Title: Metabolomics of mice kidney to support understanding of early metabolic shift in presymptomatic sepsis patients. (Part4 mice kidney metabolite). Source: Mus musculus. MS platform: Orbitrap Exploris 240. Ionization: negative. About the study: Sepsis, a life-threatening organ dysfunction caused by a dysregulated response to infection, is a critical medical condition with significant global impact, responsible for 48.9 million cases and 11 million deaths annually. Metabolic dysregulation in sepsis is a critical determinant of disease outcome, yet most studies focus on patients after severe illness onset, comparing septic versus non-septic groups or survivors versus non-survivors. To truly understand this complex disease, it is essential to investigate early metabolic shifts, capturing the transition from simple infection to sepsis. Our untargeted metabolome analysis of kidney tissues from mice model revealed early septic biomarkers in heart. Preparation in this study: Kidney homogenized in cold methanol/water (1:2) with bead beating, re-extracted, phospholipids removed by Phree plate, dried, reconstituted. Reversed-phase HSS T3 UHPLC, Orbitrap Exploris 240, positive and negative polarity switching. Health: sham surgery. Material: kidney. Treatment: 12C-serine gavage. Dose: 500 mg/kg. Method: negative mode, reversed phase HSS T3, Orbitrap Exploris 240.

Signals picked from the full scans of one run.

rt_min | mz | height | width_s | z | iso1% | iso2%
1.26 | 338.114 | 1.4e5 | 2 | - | - | -
1.26 | 227.077 | 1.3e5 | 3 | - | - | -
1.26 | 239.077 | 1.2e5 | 3 | - | - | -
1.26 | 396.199 | 1.1e5 | 2 | - | - | -
1.26 | 143.035 | 8.6e4 | 6 | - | - | -
1.26 | 328.125 | 6.3e4 | 3 | - | - | -
1.26 | 265.054 | 6.0e4 | 2 | - | - | -
1.26 | 95.935 | 5.6e4 | 2 | - | - | -
1.27 | 71.014 | 2.5e5 | 5 | - | - | -
1.27 | 161.046 | 1.6e5 | 7 | - | - | -
1.27 | 279.005 | 8.0e4 | 3 | - | - | -
1.27 | 163.061 | 5.0e4 | 3 | - | - | -
1.29 | 308.099 | 1.6e5 | 4 | - | - | -
1.30 | 203.068 | 2.8e5 | 5 | - | - | -
1.30 | 164.039 | 1.9e5 | 3 | - | - | -
1.30 | 270.989 | 1.5e5 | 3 | - | - | -
1.30 | 174.089 | 8.9e4 | 3 | - | - | -
1.30 | 242.115 | 7.8e4 | 6 | - | - | -
1.30 | 309.101 | 6.8e4 | 3 | - | - | -
1.30 | 282.065 | 5.8e4 | 3 | - | - | -
1.30 | 116.035 | 5.7e4 | 3 | - | - | -
1.31 | 209.067 | 3.3e5 | 4 | - | - | -
1.31 | 206.973 | 3.1e5 | 3 | - | - | -
1.31 | 217.048 | 2.2e5 | 2 | - | - | -
1.31 | 323.060 | 2.0e5 | 2 | - | - | -
1.31 | 220.083 | 1.7e5 | 5 | - | - | -
1.31 | 142.999 | 1.5e5 | 3 | - | - | -
1.31 | 87.009 | 1.5e5 | 3 | - | - | -
1.31 | 178.880 | 9.6e4 | 2 | - | - | -
1.31 | 113.989 | 8.6e4 | 3 | - | - | -
1.31 | 99.009 | 8.0e4 | 3 | - | - | -
1.31 | 102.934 | 7.3e4 | 50 | - | - | -
1.31 | 180.974 | 5.9e4 | 3 | - | - | -
1.31 | 115.004 | 5.8e4 | 5 | - | - | -
1.32 | 293.013 | 3.3e5 | 3 | - | - | -
1.32 | 425.107 | 3.1e5 | 2 | - | - | -
1.32 | 74.025 | 2.4e5 | 3 | - | - | -
1.32 | 244.141 | 2.0e5 | 3 | - | - | -
1.32 | 367.102 | 1.6e5 | 4 | - | - | -
1.32 | 260.089 | 1.5e5 | 5 | - | - | -
1.32 | 347.995 | 1.5e5 | 3 | - | - | -
1.32 | 116.047 | 1.5e5 | 3 | - | - | -
1.32 | 159.869 | 1.4e5 | 3 | - | - | -
1.32 | 84.991 | 5.9e4 | 9 | - | - | -
1.33 | 136.863 | 2.9e5 | 9 | - | - | -
1.33 | 131.035 | 2.3e5 | 5 | - | - | -
1.33 | 424.970 | 2.1e5 | 3 | - | - | -
1.33 | 318.738 | 2.1e5 | 3 | - | - | -
1.33 | 201.071 | 1.9e5 | 3 | - | - | -
1.33 | 228.799 | 1.6e5 | 3 | - | - | -
1.33 | 284.919 | 1.4e5 | 3 | - | - | -
1.33 | 266.088 | 1.2e5 | 4 | - | - | -
1.33 | 288.120 | 9.3e4 | 3 | - | - | -
1.33 | 413.033 | 8.7e4 | 5 | - | - | -
1.33 | 158.931 | 6.3e4 | 3 | - | - | -
1.33 | 138.860 | 5.8e4 | 4 | - | - | -
1.33 | 185.926 | 5.7e4 | 4 | - | - | -
1.33 | 200.934 | 4.6e4 | 6 | - | - | -
1.34 | 175.942 | 3.0e5 | 5 | - | - | -
1.34 | 609.992 | 2.6e5 | 3 | - | - | -
1.34 | 423.963 | 2.5e5 | 4 | - | - | -
1.34 | 233.929 | 2.2e5 | 5 | - | - | -
1.34 | 361.011 | 2.2e5 | 3 | - | - | -
1.34 | 191.020 | 2.2e5 | 4 | - | - | -
1.34 | 141.936 | 2.0e5 | 4 | - | - | -
1.34 | 186.934 | 1.9e5 | 5 | - | - | -
1.34 | 393.033 | 1.9e5 | 3 | - | - | -
1.34 | 189.940 | 1.8e5 | 5 | - | - | -
1.34 | 282.921 | 1.8e5 | 4 | - | - | -
1.34 | 283.939 | 1.6e5 | 6 | - | - | -
1.34 | 142.944 | 1.6e5 | 4 | - | - | -
1.34 | 267.945 | 1.4e5 | 4 | - | - | -
1.34 | 581.039 | 1.4e5 | 3 | - | - | -
1.34 | 175.072 | 1.3e5 | 5 | - | - | -
1.34 | 219.082 | 9.4e4 | 4 | - | - | -
1.34 | 560.141 | 8.6e4 | 3 | - | - | -
1.34 | 303.921 | 7.8e4 | 5 | - | - | -
1.34 | 379.065 | 6.8e4 | 3 | - | - | -
1.34 | 203.074 | 6.4e4 | 3 | - | - | -
1.34 | 299.016 | 5.1e4 | 3 | - | - | -
1.35 | 216.099 | 1.7e5 | 3 | - | - | -
1.35 | 460.947 | 1.2e5 | 4 | - | - | -
1.35 | 325.950 | 1.2e5 | 3 | - | - | -
1.35 | 368.059 | 9.7e4 | 3 | - | - | -
1.35 | 253.009 | 8.5e4 | 4 | - | - | -
1.35 | 461.936 | 7.3e4 | 3 | - | - | -
1.35 | 203.087 | 7.3e4 | 5 | - | - | -
1.35 | 144.952 | 5.3e4 | 5 | - | - | -
1.35 | 349.857 | 4.7e4 | 5 | - | - | -
1.36 | 422.107 | 3.3e5 | 3 | 1 | 13 | -
1.36 | 102.949 | 2.6e5 | 29 | - | - | -
1.36 | 459.940 | 1.9e5 | 4 | - | - | -
1.36 | 152.002 | 1.5e5 | 3 | - | - | -
1.36 | 377.049 | 1.1e5 | 4 | - | - | -
1.36 | 254.986 | 7.0e4 | 5 | - | - | -
1.36 | 274.152 | 5.3e4 | 5 | - | - | -
1.37 | 300.040 | 3.2e5 | 3 | - | - | -
1.37 | 274.919 | 2.2e5 | 3 | - | - | -
1.37 | 118.993 | 1.7e5 | 25 | - | - | -
1.37 | 343.066 | 1.6e5 | 3 | - | - | -
1.37 | 283.078 | 1.5e5 | 6 | - | - | -
1.37 | 152.986 | 1.3e5 | 3 | - | - | -
1.37 | 271.105 | 1.1e5 | 3 | - | - | -
1.37 | 310.895 | 9.0e4 | 5 | - | - | -
1.37 | 182.013 | 7.7e4 | 3 | - | - | -
1.37 | 312.892 | 7.4e4 | 3 | - | - | -
1.37 | 114.031 | 6.4e4 | 2 | - | - | -
1.38 | 152.120 | 3.3e5 | 3 | 1 | 7 | -
1.38 | 124.007 | 9.1e4 | 4 | - | - | -
1.38 | 181.018 | 7.0e4 | 2 | - | - | -
1.38 | 117.019 | 5.4e4 | 3 | - | - | -
1.40 | 145.062 | 2.2e5 | 3 | - | - | -
1.40 | 105.019 | 1.8e5 | 3 | - | - | -
1.40 | 273.121 | 1.2e5 | 3 | - | - | -
1.40 | 346.127 | 5.2e4 | 3 | - | - | -
1.41 | 263.002 | 2.1e5 | 3 | - | - | -
1.41 | 184.986 | 1.8e5 | 3 | - | - | -
1.41 | 246.110 | 1.4e5 | 3 | - | - | -
1.41 | 317.110 | 7.1e4 | 3 | - | - | -
1.41 | 166.975 | 5.8e4 | 3 | - | - | -
1.41 | 313.953 | 5.4e4 | 3 | - | - | -
1.41 | 186.983 | 4.9e4 | 3 | - | - | -
1.42 | 164.836 | 2.9e5 | 5 | - | - | -
1.42 | 259.023 | 1.3e5 | 5 | - | - | -
1.42 | 339.838 | 1.0e5 | 6 | 1 | 25 | 34
1.42 | 126.881 | 6.7e4 | 5 | - | - | -
1.42 | 241.012 | 5.9e4 | 5 | - | - | -
1.42 | 170.871 | 5.9e4 | 5 | - | - | -
1.43 | 199.805 | 2.7e5 | 3 | - | - | -
1.43 | 257.819 | 2.3e5 | 3 | - | - | -
1.43 | 255.822 | 2.1e5 | 3 | - | - | -
1.43 | 219.846 | 1.9e5 | 3 | - | - | -
1.43 | 347.911 | 1.8e5 | 3 | - | - | -
1.43 | 227.895 | 1.5e5 | 3 | - | - | -
1.43 | 349.907 | 1.3e5 | 3 | - | - | -
1.43 | 75.009 | 1.2e5 | 6 | - | - | -
1.43 | 170.833 | 1.2e5 | 4 | - | - | -
1.43 | 221.842 | 1.1e5 | 3 | - | - | -
1.43 | 271.915 | 8.9e4 | 3 | - | - | -
1.43 | 259.816 | 8.3e4 | 3 | - | - | -
1.43 | 209.834 | 8.3e4 | 3 | - | - | -
1.43 | 343.995 | 7.9e4 | 12 | - | - | -
1.43 | 329.900 | 7.7e4 | 3 | - | - | -
1.43 | 219.863 | 7.5e4 | 3 | - | - | -
1.43 | 168.836 | 7.4e4 | 3 | - | - | -
1.43 | 180.974 | 7.4e4 | 13 | - | - | -
1.43 | 383.887 | 6.9e4 | 3 | - | - | -
1.43 | 185.845 | 6.9e4 | 5 | - | - | -
1.43 | 201.802 | 6.8e4 | 3 | - | - | -
1.43 | 187.861 | 6.6e4 | 5 | - | - | -
1.43 | 311.934 | 6.3e4 | 3 | - | - | -
1.43 | 385.884 | 6.0e4 | 3 | - | - | -
1.43 | 172.830 | 6.0e4 | 4 | - | - | -
1.43 | 331.897 | 5.2e4 | 3 | - | - | -
1.43 | 158.847 | 5.1e4 | 5 | - | - | -
1.43 | 129.867 | 4.9e4 | 3 | - | - | -
1.43 | 189.858 | 4.7e4 | 5 | - | - | -
1.43 | 256.955 | 4.7e4 | 4 | - | - | -
1.44 | 217.866 | 3.0e5 | 3 | - | - | -
1.44 | 127.870 | 2.7e5 | 3 | - | - | -
1.44 | 205.840 | 2.6e5 | 3 | - | - | -
1.44 | 207.837 | 2.5e5 | 3 | - | - | -
1.44 | 233.078 | 2.2e5 | 3 | 1 | 10 | -
1.44 | 287.052 | 2.1e5 | 3 | - | - | -
1.44 | 163.847 | 1.2e5 | 3 | - | - | -
1.44 | 137.899 | 1.1e5 | 3 | - | - | -
1.44 | 161.850 | 1.0e5 | 3 | - | - | -
1.44 | 111.020 | 9.2e4 | 3 | - | - | -
1.44 | 229.874 | 6.5e4 | 3 | - | - | -
1.44 | 213.017 | 5.9e4 | 3 | - | - | -
1.44 | 187.873 | 5.2e4 | 3 | - | - | -
1.44 | 180.900 | 4.6e4 | 5 | - | - | -
1.45 | 344.947 | 1.6e5 | 5 | - | - | -
1.45 | 302.147 | 1.3e5 | 4 | 1 | 12 | -
1.45 | 346.944 | 1.0e5 | 5 | - | - | -
1.45 | 119.035 | 8.2e4 | 2 | - | - | -
1.45 | 382.921 | 6.6e4 | 5 | - | - | -
1.45 | 380.924 | 6.5e4 | 6 | - | - | -
1.45 | 185.057 | 6.0e4 | 5 | - | - | -
1.46 | 219.099 | 2.4e5 | 3 | - | - | -
1.46 | 160.062 | 1.9e5 | 3 | - | - | -
1.46 | 179.056 | 1.6e5 | 3 | - | - | -
1.46 | 203.067 | 1.1e5 | 3 | - | - | -
1.46 | 319.000 | 5.1e4 | 4 | - | - | -
1.47 | 370.047 | 3.1e5 | 3 | - | - | -
1.47 | 283.078 | 2.8e5 | 3 | - | - | -
1.47 | 259.986 | 2.5e5 | 3 | - | - | -
1.47 | 417.917 | 1.9e5 | 3 | 1 | 23 | -
1.47 | 324.094 | 1.8e5 | 3 | - | - | -
1.47 | 388.057 | 1.7e5 | 3 | - | - | -
1.47 | 266.088 | 1.6e5 | 3 | - | - | -
1.47 | 308.971 | 1.4e5 | 3 | - | - | -
1.47 | 103.004 | 1.1e5 | 3 | - | - | -
1.47 | 249.957 | 8.9e4 | 3 | - | - | -
1.47 | 267.994 | 8.6e4 | 3 | - | - | -
1.47 | 329.044 | 8.3e4 | 3 | - | - | -
1.47 | 384.072 | 7.5e4 | 3 | - | - | -
1.47 | 352.997 | 6.7e4 | 3 | - | - | -
1.47 | 241.926 | 6.0e4 | 3 | - | - | -
1.47 | 300.989 | 5.5e4 | 3 | - | - | -
1.49 | 237.062 | 8.8e4 | 3 | - | - | -
1.49 | 317.020 | 7.8e4 | 3 | - | - | -
1.49 | 354.976 | 4.6e4 | 5 | - | - | -
1.50 | 116.929 | 2.5e5 | 40 | - | - | -
1.50 | 309.887 | 2.1e5 | 4 | - | - | -
1.50 | 187.019 | 1.8e5 | 3 | - | - | -
1.50 | 311.884 | 1.8e5 | 3 | - | - | -
1.50 | 131.035 | 1.4e5 | 3 | - | - | -
1.50 | 263.038 | 1.3e5 | 4 | - | - | -
1.50 | 231.968 | 8.0e4 | 4 | - | - | -
1.50 | 289.973 | 7.8e4 | 3 | - | - | -
1.50 | 267.908 | 6.0e4 | 5 | - | - | -
1.50 | 423.047 | 4.5e4 | 3 | - | - | -
1.51 | 277.904 | 2.6e5 | 3 | - | - | -
1.51 | 178.880 | 1.9e5 | 5 | - | - | -
1.51 | 298.914 | 1.7e5 | 3 | - | - | -
1.51 | 183.879 | 1.6e5 | 3 | - | - | -
1.51 | 271.915 | 1.6e5 | 3 | - | - | -
1.51 | 110.958 | 1.5e5 | 3 | - | - | -
1.51 | 260.940 | 1.3e5 | 3 | - | - | -
1.51 | 352.010 | 1.3e5 | 3 | - | - | -
1.51 | 219.009 | 1.1e5 | 3 | - | - | -
1.51 | 185.876 | 1.1e5 | 3 | - | - | -
1.51 | 180.879 | 9.4e4 | 3 | - | - | -
1.51 | 235.938 | 8.6e4 | 5 | - | - | -
1.51 | 387.986 | 5.1e4 | 3 | - | - | -
1.51 | 351.926 | 4.9e4 | 3 | - | - | -
1.52 | 197.808 | 2.9e5 | 3 | - | - | -
1.52 | 195.811 | 2.0e5 | 4 | - | - | -
1.52 | 183.848 | 2.0e5 | 3 | - | - | -
1.52 | 185.845 | 1.3e5 | 3 | - | - | -
1.52 | 257.819 | 1.2e5 | 3 | - | - | -
1.52 | 199.805 | 1.1e5 | 5 | - | - | -
1.52 | 159.869 | 1.1e5 | 4 | - | - | -
1.52 | 238.875 | 9.3e4 | 5 | - | - | -
1.52 | 349.907 | 7.9e4 | 4 | - | - | -
1.52 | 228.846 | 7.8e4 | 3 | - | - | -
1.52 | 187.873 | 6.7e4 | 4 | - | - | -
1.52 | 220.814 | 5.7e4 | 4 | - | - | -
1.52 | 230.843 | 5.5e4 | 3 | - | - | -
1.52 | 218.817 | 5.4e4 | 5 | - | - | -
1.53 | 207.837 | 2.9e5 | 4 | - | - | -
1.53 | 297.955 | 2.9e5 | 2 | - | - | -
1.53 | 205.840 | 2.8e5 | 4 | - | - | -
1.53 | 271.105 | 2.4e5 | 3 | 1 | 12 | -
1.53 | 137.899 | 1.7e5 | 5 | - | - | -
1.53 | 219.845 | 1.6e5 | 4 | - | - | -
1.53 | 307.984 | 1.5e5 | 2 | - | - | -
1.53 | 197.902 | 1.4e5 | 3 | - | - | -
1.53 | 163.847 | 1.2e5 | 5 | - | - | -
1.53 | 161.850 | 1.1e5 | 5 | - | - | -
1.53 | 221.843 | 9.8e4 | 7 | - | - | -
1.53 | 302.055 | 9.7e4 | 3 | - | - | -
1.53 | 229.874 | 9.3e4 | 3 | - | - | -
1.53 | 209.834 | 8.4e4 | 5 | - | - | -
1.53 | 311.934 | 7.9e4 | 3 | - | - | -
1.53 | 329.901 | 7.6e4 | 3 | - | - | -
1.53 | 134.988 | 7.4e4 | 13 | - | - | -
1.53 | 219.863 | 6.5e4 | 4 | - | - | -
1.53 | 123.902 | 6.1e4 | 5 | - | - | -
1.53 | 293.924 | 5.2e4 | 5 | - | - | -
1.53 | 248.904 | 5.0e4 | 3 | - | - | -
1.53 | 189.870 | 4.7e4 | 5 | - | - | -
1.54 | 116.929 | 3.2e5 | 5 | - | - | -
1.54 | 233.078 | 2.0e5 | 3 | - | - | -
1.54 | 144.923 | 1.9e5 | 3 | - | - | -
1.54 | 347.071 | 1.9e5 | 3 | - | - | -
1.54 | 269.055 | 1.8e5 | 3 | - | - | -
1.54 | 287.136 | 1.7e5 | 3 | - | - | -
1.54 | 173.926 | 1.4e5 | 3 | - | - | -
1.54 | 101.941 | 1.3e5 | 4 | - | - | -
1.54 | 85.947 | 1.2e5 | 3 | - | - | -
1.54 | 337.039 | 1.1e5 | 4 | - | - | -
1.54 | 99.926 | 8.8e4 | 5 | - | - | -
1.54 | 274.985 | 7.9e4 | 3 | - | - | -
1.54 | 229.987 | 6.9e4 | 3 | - | - | -
1.54 | 222.098 | 5.8e4 | 3 | - | - | -
1.54 | 158.939 | 5.7e4 | 4 | - | - | -
1.54 | 171.947 | 5.3e4 | 10 | - | - | -
1.54 | 336.091 | 5.1e4 | 3 | - | - | -
1.54 | 197.940 | 4.9e4 | 5 | - | - | -
1.54 | 196.941 | 4.9e4 | 38 | - | - | -
1.56 | 244.167 | 3.0e5 | 2 | - | - | -
1.56 | 191.020 | 2.9e5 | 3 | - | - | -
1.56 | 274.105 | 2.9e5 | 2 | - | - | -
1.56 | 290.099 | 2.4e5 | 2 | - | - | -
1.56 | 162.982 | 2.4e5 | 19 | - | - | -
1.56 | 216.099 | 1.9e5 | 3 | - | - | -
1.56 | 261.073 | 1.8e5 | 3 | - | - | -
1.56 | 142.999 | 1.8e5 | 3 | - | - | -
1.56 | 303.131 | 1.6e5 | 4 | - | - | -
1.56 | 170.941 | 1.4e5 | 52 | - | - | -
1.56 | 262.105 | 1.4e5 | 2 | - | - | -
1.56 | 185.057 | 1.2e5 | 3 | - | - | -
1.56 | 267.012 | 1.0e5 | 2 | - | - | -
1.56 | 157.931 | 9.9e4 | 3 | - | - | -
1.56 | 345.214 | 8.8e4 | 2 | - | - | -
1.56 | 85.030 | 7.7e4 | 3 | - | - | -
1.56 | 154.947 | 7.3e4 | 49 | - | - | -
1.56 | 128.035 | 6.2e4 | 3 | - | - | -
1.56 | 277.936 | 6.0e4 | 6 | - | - | -
1.56 | 258.075 | 5.5e4 | 3 | - | - | -
1.56 | 347.121 | 5.3e4 | 2 | - | - | -
1.56 | 162.893 | 4.6e4 | 4 | - | - | -
1.57 | 315.885 | 2.9e5 | 3 | - | - | -
1.57 | 287.002 | 2.7e5 | 3 | - | - | -
1.57 | 129.019 | 2.6e5 | 3 | - | - | -
1.57 | 254.015 | 2.0e5 | 3 | - | - | -
1.57 | 317.882 | 1.9e5 | 3 | - | - | -
1.57 | 111.009 | 1.7e5 | 3 | - | - | -
1.57 | 208.986 | 1.4e5 | 3 | - | - | -
1.57 | 229.048 | 1.4e5 | 3 | - | - | -
1.57 | 355.009 | 1.4e5 | 3 | - | - | -
1.57 | 279.908 | 1.0e5 | 4 | - | - | -
1.57 | 289.937 | 7.9e4 | 4 | - | - | -
1.57 | 239.903 | 5.1e4 | 5 | - | - | -
1.59 | 222.910 | 1.0e5 | 5 | - | - | -
1.59 | 333.027 | 4.7e4 | 3 | - | - | -
1.59 | 325.041 | 4.5e4 | 3 | - | - | -
1.60 | 71.014 | 2.4e5 | 4 | - | - | -
1.60 | 227.937 | 1.4e5 | 3 | - | - | -
1.60 | 232.939 | 1.2e5 | 3 | - | - | -
1.60 | 320.955 | 1.1e5 | 3 | - | - | -
1.60 | 319.947 | 9.2e4 | 3 | - | - | -
1.60 | 183.947 | 7.1e4 | 3 | - | - | -
1.60 | 161.006 | 5.9e4 | 3 | - | - | -
1.60 | 289.018 | 5.8e4 | 2 | - | - | -
1.60 | 72.993 | 5.3e4 | 3 | - | - | -
1.60 | 310.953 | 4.6e4 | 2 | - | - | -
1.61 | 257.879 | 2.2e5 | 5 | - | - | -
1.61 | 215.937 | 1.6e5 | 3 | - | - | -
1.61 | 228.081 | 1.4e5 | 3 | - | - | -
1.61 | 259.876 | 1.2e5 | 5 | - | - | -
1.61 | 177.913 | 1.2e5 | 5 | - | - | -
1.61 | 159.011 | 1.0e5 | 4 | - | - | -
1.61 | 119.035 | 1.0e5 | 4 | - | - | -
1.61 | 387.115 | 6.8e4 | 3 | - | - | -
1.61 | 390.870 | 6.4e4 | 4 | 1 | 29 | -
1.62 | 221.902 | 3.0e5 | 5 | - | - | -
1.62 | 102.949 | 2.4e5 | 8 | - | - | -
1.62 | 245.125 | 1.7e5 | 3 | - | - | -
1.62 | 223.901 | 9.9e4 | 14 | 1 | 26 | -
1.63 | 339.838 | 1.0e5 | 4 | 1 | 17 | -
1.63 | 331.916 | 8.8e4 | 3 | - | - | -
1.63 | 333.913 | 6.1e4 | 3 | - | - | -
1.65 | 185.845 | 4.7e4 | 4 | - | - | -
1.66 | 287.008 | 1.8e5 | 4 | - | - | -
1.66 | 315.885 | 6.3e4 | 7 | - | - | -
1.66 | 256.955 | 6.1e4 | 13 | - | - | -
1.66 | 173.093 | 5.9e4 | 4 | - | - | -
1.67 | 219.845 | 2.2e5 | 10 | - | - | -
1.67 | 197.808 | 2.1e5 | 11 | - | - | -
1.67 | 195.811 | 1.9e5 | 10 | - | - | -
1.67 | 287.926 | 1.8e5 | 4 | - | - | -
1.67 | 255.822 | 1.6e5 | 11 | - | - | -
1.67 | 257.819 | 1.6e5 | 11 | - | - | -
1.67 | 221.842 | 1.5e5 | 11 | - | - | -
1.67 | 289.923 | 1.1e5 | 3 | - | - | -
1.67 | 251.949 | 6.4e4 | 4 | - | - | -
1.67 | 259.816 | 5.8e4 | 11 | - | - | -
1.67 | 168.836 | 5.0e4 | 12 | - | - | -
1.68 | 199.805 | 1.1e5 | 10 | - | - | -
1.68 | 196.029 | 8.6e4 | 4 | - | - | -
1.68 | 133.907 | 6.3e4 | 4 | - | - | -
1.69 | 301.152 | 1.4e5 | 4 | 1 | 13 | -
1.72 | 187.874 | 1.4e5 | 9 | - | - | -
1.72 | 144.923 | 1.2e5 | 5 | 1 | 15 | -
1.72 | 129.867 | 1.1e5 | 10 | - | - | -
1.72 | 270.911 | 1.0e5 | 3 | - | - | -
1.72 | 173.926 | 1.0e5 | 6 | - | - | -
1.72 | 238.875 | 9.6e4 | 9 | - | - | -
1.72 | 189.871 | 8.5e4 | 9 | - | - | -
1.72 | 272.908 | 7.7e4 | 4 | - | - | -
1.72 | 123.878 | 7.1e4 | 10 | - | - | -
1.72 | 143.884 | 6.8e4 | 9 | - | - | -
1.72 | 119.908 | 6.7e4 | 5 | - | - | -
1.72 | 227.937 | 6.5e4 | 4 | - | - | -
1.72 | 230.843 | 5.2e4 | 10 | - | - | -
1.72 | 111.020 | 5.1e4 | 4 | - | - | -
1.72 | 101.934 | 4.8e4 | 5 | - | - | -
1.72 | 115.921 | 4.6e4 | 4 | - | - | -
1.72 | 280.939 | 4.6e4 | 4 | - | - | -
1.72 | 134.895 | 4.5e4 | 4 | - | - | -
1.73 | 163.847 | 2.1e5 | 9 | - | - | -
1.73 | 161.850 | 1.8e5 | 10 | - | - | -
1.73 | 209.834 | 1.6e5 | 10 | - | - | -
1.73 | 219.863 | 1.3e5 | 10 | - | - | -
1.73 | 153.913 | 1.0e5 | 9 | - | - | -
1.73 | 293.885 | 8.6e4 | 9 | - | - | -
1.73 | 133.907 | 8.2e4 | 4 | - | - | -
1.73 | 228.846 | 7.6e4 | 9 | - | - | -
1.73 | 265.890 | 7.4e4 | 9 | - | - | -
1.73 | 213.873 | 7.0e4 | 9 | - | - | -
1.73 | 165.844 | 6.7e4 | 9 | - | - | -
1.73 | 303.913 | 6.5e4 | 9 | - | - | -
1.73 | 275.919 | 6.2e4 | 9 | - | - | -
1.73 | 283.856 | 6.1e4 | 9 | - | - | -
1.73 | 141.913 | 5.0e4 | 9 | - | - | -
1.73 | 210.879 | 4.5e4 | 9 | - | - | -
1.74 | 199.899 | 1.2e5 | 10 | - | - | -
